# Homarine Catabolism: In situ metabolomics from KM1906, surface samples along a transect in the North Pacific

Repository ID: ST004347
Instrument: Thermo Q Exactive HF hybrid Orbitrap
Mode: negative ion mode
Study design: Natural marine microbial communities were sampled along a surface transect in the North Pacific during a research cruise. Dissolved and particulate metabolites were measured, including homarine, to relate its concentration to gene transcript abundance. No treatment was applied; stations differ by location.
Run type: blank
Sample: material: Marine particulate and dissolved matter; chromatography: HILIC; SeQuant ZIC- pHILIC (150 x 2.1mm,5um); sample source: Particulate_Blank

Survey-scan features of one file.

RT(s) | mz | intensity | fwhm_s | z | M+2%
676 | 131.035 | 2.5e5 | 7 | - | -
676 | 120.056 | 1.7e5 | 8 | - | -
676 | 118.040 | 1.7e5 | 6 | - | -
676 | 148.961 | 1.7e5 | 19 | - | -
676 | 130.040 | 1.5e5 | 16 | - | -
676 | 195.050 | 1.4e5 | 15 | - | -
676 | 93.008 | 1.2e5 | 7 | - | -
676 | 147.067 | 1.1e5 | 12 | - | -
676 | 311.398 | 1.0e5 | 12 | - | -
676 | 300.924 | 8.8e4 | 21 | - | -
676 | 82.029 | 8.6e4 | 6 | - | -
676 | 90.009 | 8.6e4 | 7 | - | -
676 | 189.077 | 8.3e4 | 9 | - | -
676 | 258.944 | 6.6e4 | 22 | - | -
678 | 141.000 | 2.0e5 | 31 | - | -
678 | 212.132 | 1.1e5 | 18 | - | -
678 | 256.922 | 8.5e4 | 6 | - | -
678 | 348.870 | 7.0e4 | 40 | - | -
678 | 187.097 | 6.4e4 | 8 | - | -
678 | 76.997 | 6.2e4 | 29 | - | -
678 | 314.937 | 5.4e4 | 14 | - | -
678 | 102.055 | 5.9e4 | 13 | - | -
678 | 72.008 | 3.8e4 | 15 | - | -
679 | 129.055 | 8.9e4 | 67 | - | -
679 | 99.044 | 4.9e4 | 11 | - | -
680 | 123.901 | 1.7e5 | 23 | - | -
680 | 144.056 | 5.8e4 | 24 | - | -
680 | 238.949 | 5.2e4 | 7 | - | -
681 | 173.977 | 7.7e4 | 21 | - | -
681 | 146.024 | 6.3e4 | 61 | - | -
681 | 158.016 | 4.7e4 | 14 | - | -
682 | 142.962 | 5.5e4 | 19 | - | -
683 | 256.947 | 1.7e5 | 30 | - | -
683 | 127.896 | 3.8e4 | 9 | - | -
684 | 214.079 | 3.5e5 | 41 | - | -
684 | 71.013 | 1.7e5 | 16 | - | -
685 | 63.961 | 4.6e4 | 20 | - | -
687 | 115.003 | 3.8e5 | 19 | - | -
687 | 191.056 | 3.6e4 | 7 | - | -
688 | 91.029 | 3.6e5 | 8 | - | -
688 | 214.081 | 3.4e5 | 17 | - | -
688 | 145.051 | 3.3e5 | 6 | - | -
688 | 92.024 | 2.3e5 | 7 | - | -
688 | 68.013 | 2.3e5 | 7 | - | -
688 | 78.918 | 2.2e5 | 137 | - | -
688 | 82.029 | 2.1e5 | 9 | - | -
688 | 136.051 | 1.9e5 | 9 | - | -
688 | 82.040 | 1.9e5 | 8 | - | -
688 | 134.035 | 1.8e5 | 7 | - | -
688 | 105.045 | 1.7e5 | 7 | - | -
688 | 157.051 | 1.7e5 | 11 | - | -
688 | 121.051 | 1.4e5 | 11 | - | -
688 | 95.024 | 1.4e5 | 9 | - | -
688 | 65.997 | 1.4e5 | 8 | - | -
688 | 110.035 | 1.4e5 | 8 | - | -
688 | 86.024 | 1.3e5 | 11 | - | -
688 | 133.051 | 1.3e5 | 8 | - | -
688 | 186.078 | 1.0e5 | 23 | - | -
688 | 162.067 | 9.4e4 | 5 | - | -
688 | 114.019 | 7.5e4 | 36 | - | -
688 | 96.056 | 7.2e4 | 5 | - | -
688 | 90.009 | 6.3e4 | 16 | - | -
688 | 93.008 | 5.5e4 | 7 | - | -
688 | 94.029 | 4.5e4 | 5 | - | -
688 | 174.940 | 4.3e4 | 15 | - | -
688 | 227.202 | 4.0e4 | 18 | - | -
689 | 65.013 | 2.7e5 | 11 | - | -
689 | 66.009 | 1.8e5 | 5 | - | -
689 | 163.062 | 1.7e5 | 6 | - | -
689 | 120.056 | 1.7e5 | 11 | - | -
689 | 131.035 | 1.4e5 | 6 | - | -
689 | 81.045 | 1.4e5 | 5 | - | -
689 | 159.067 | 1.4e5 | 11 | - | -
689 | 150.066 | 1.3e5 | 7 | - | -
689 | 122.035 | 1.1e5 | 7 | - | -
689 | 107.024 | 1.0e5 | 9 | - | -
689 | 124.051 | 9.4e4 | 6 | - | -
689 | 138.066 | 9.4e4 | 5 | - | -
689 | 227.038 | 8.3e4 | 16 | - | -
689 | 121.040 | 7.7e4 | 8 | - | -
689 | 172.062 | 6.5e4 | 9 | - | -
689 | 198.078 | 5.8e4 | 5 | - | -
689 | 233.924 | 5.5e4 | 13 | - | -
689 | 134.986 | 4.7e4 | 13 | - | -
689 | 174.889 | 2.3e5 | 11 | - | -
689 | 78.966 | 1.3e5 | 22 | - | -
689 | 103.039 | 5.7e4 | 36 | - | -
690 | 91.021 | 2.5e5 | 64 | - | -
690 | 148.051 | 1.8e5 | 6 | - | -
690 | 123.055 | 1.7e5 | 6 | - | -
690 | 173.082 | 8.0e4 | 9 | - | -
690 | 136.978 | 6.1e4 | 51 | - | -
690 | 137.035 | 5.3e4 | 16 | - | -
690 | 146.035 | 5.2e4 | 8 | - | -
690 | 272.884 | 5.2e4 | 8 | - | -
691 | 171.067 | 1.2e5 | 12 | - | -
691 | 114.935 | 6.3e4 | 23 | - | -
691 | 134.984 | 3.9e4 | 9 | - | -
692 | 72.992 | 7.2e4 | 20 | - | -
692 | 102.055 | 4.9e4 | 13 | - | -
692 | 257.940 | 4.4e4 | 11 | - | -
693 | 88.003 | 4.1e4 | 8 | - | -
694 | 151.039 | 6.0e4 | 13 | - | -
695 | 258.944 | 4.7e4 | 8 | - | -
695 | 123.985 | 4.6e4 | 9 | - | -
697 | 210.931 | 3.2e5 | 30 | - | -
697 | 375.119 | 2.6e5 | 13 | - | -
697 | 172.007 | 4.4e4 | 21 | - | -
697 | 170.027 | 4.4e4 | 12 | - | -
698 | 389.126 | 3.5e5 | 12 | - | -
698 | 341.109 | 1.8e5 | 15 | - | -
698 | 161.045 | 1.1e5 | 29 | - | -
698 | 311.169 | 7.7e4 | 41 | - | -
698 | 227.057 | 6.8e4 | 27 | - | -
698 | 339.904 | 6.3e4 | 21 | - | -
698 | 157.086 | 5.9e4 | 16 | - | -
698 | 142.962 | 5.5e4 | 34 | - | -
698 | 158.016 | 5.2e4 | 14 | - | -
699 | 232.924 | 2.5e5 | 56 | - | -
699 | 96.984 | 1.6e5 | 87 | - | -
699 | 209.934 | 1.2e5 | 15 | - | -
699 | 134.894 | 4.9e4 | 12 | - | -
699 | 254.882 | 4.9e4 | 8 | - | -
699 | 112.984 | 4.4e4 | 14 | - | -
700 | 171.138 | 1.2e5 | 49 | - | -
700 | 288.909 | 1.0e5 | 37 | - | -
700 | 433.109 | 6.4e4 | 9 | - | -
700 | 171.102 | 5.9e4 | 5 | - | -
700 | 377.116 | 5.5e4 | 5 | - | -
700 | 388.123 | 4.8e4 | 7 | - | -
701 | 155.946 | 1.0e5 | 54 | - | -
701 | 391.123 | 9.4e4 | 15 | - | -
701 | 98.955 | 4.8e4 | 10 | - | -
701 | 473.089 | 4.3e4 | 5 | - | -
701 | 286.912 | 1.6e5 | 35 | - | -
701 | 185.010 | 5.9e4 | 23 | - | -
702 | 61.017 | 1.8e5 | 12 | - | -
702 | 174.954 | 1.5e5 | 55 | - | -
702 | 61.115 | 1.4e5 | 13 | - | -
702 | 237.124 | 1.0e5 | 38 | - | -
702 | 355.154 | 9.2e4 | 13 | - | -
703 | 195.906 | 5.7e4 | 29 | - | -
704 | 114.935 | 5.1e4 | 5 | - | -
705 | 77.968 | 1.7e5 | 99 | - | -
705 | 157.011 | 9.7e4 | 57 | - | -
705 | 325.184 | 9.3e4 | 44 | - | -
707 | 92.049 | 2.3e5 | 112 | - | -
707 | 121.051 | 1.6e5 | 9 | - | -
707 | 98.024 | 1.3e5 | 19 | - | -
707 | 63.961 | 5.4e4 | 22 | - | -
708 | 61.017 | 3.3e5 | 7 | - | -
708 | 173.957 | 2.0e5 | 90 | - | -
708 | 212.235 | 1.5e5 | 10 | - | -
708 | 211.277 | 1.3e5 | 22 | - | -
708 | 391.021 | 9.8e4 | 22 | - | -
708 | 98.955 | 7.0e4 | 8 | - | -
709 | 61.001 | 2.1e5 | 18 | - | -
709 | 151.039 | 6.8e4 | 16 | - | -
709 | 233.925 | 6.5e4 | 8 | - | -
710 | 118.040 | 1.7e5 | 7 | - | -
711 | 171.067 | 1.5e5 | 8 | - | -
711 | 91.029 | 3.5e5 | 10 | - | -
711 | 65.013 | 2.6e5 | 8 | - | -
711 | 68.013 | 2.5e5 | 7 | - | -
711 | 148.051 | 2.5e5 | 4 | - | -
711 | 136.051 | 2.4e5 | 4 | - | -
711 | 120.056 | 2.3e5 | 5 | - | -
711 | 105.045 | 2.1e5 | 4 | - | -
711 | 82.040 | 2.0e5 | 7 | - | -
711 | 82.029 | 2.0e5 | 7 | - | -
711 | 131.035 | 1.9e5 | 4 | - | -
711 | 159.067 | 1.7e5 | 15 | - | -
711 | 175.061 | 1.6e5 | 9 | - | -
711 | 215.009 | 1.5e5 | 76 | - | -
711 | 134.035 | 1.5e5 | 4 | - | -
711 | 122.035 | 1.4e5 | 7 | - | -
711 | 81.045 | 1.3e5 | 12 | - | -
711 | 186.078 | 1.3e5 | 8 | - | -
711 | 212.132 | 1.3e5 | 55 | - | -
711 | 96.008 | 1.1e5 | 28 | - | -
711 | 93.008 | 9.4e4 | 5 | - | -
711 | 173.045 | 8.8e4 | 55 | - | -
711 | 199.007 | 8.0e4 | 19 | - | -
711 | 99.044 | 4.2e4 | 6 | - | -
711 | 123.940 | 3.7e4 | 9 | - | -
712 | 103.039 | 7.0e4 | 54 | - | -
713 | 227.039 | 9.0e4 | 21 | - | -
713 | 157.997 | 6.6e4 | 23 | - | -
713 | 252.884 | 5.4e4 | 18 | - | -
713 | 194.970 | 5.2e4 | 12 | - | -
714 | 205.159 | 3.2e5 | 175 | - | -
714 | 166.054 | 2.6e5 | 136 | - | -
714 | 352.045 | 1.0e5 | 29 | - | -
715 | 212.017 | 1.2e5 | 57 | - | -
715 | 143.070 | 7.7e4 | 99 | - | -
715 | 239.140 | 5.5e4 | 8 | - | -
716 | 135.970 | 7.5e4 | 75 | - | -
716 | 139.031 | 6.8e4 | 10 | - | -
716 | 135.035 | 5.8e4 | 63 | - | -
717 | 230.967 | 8.0e4 | 11 | - | -
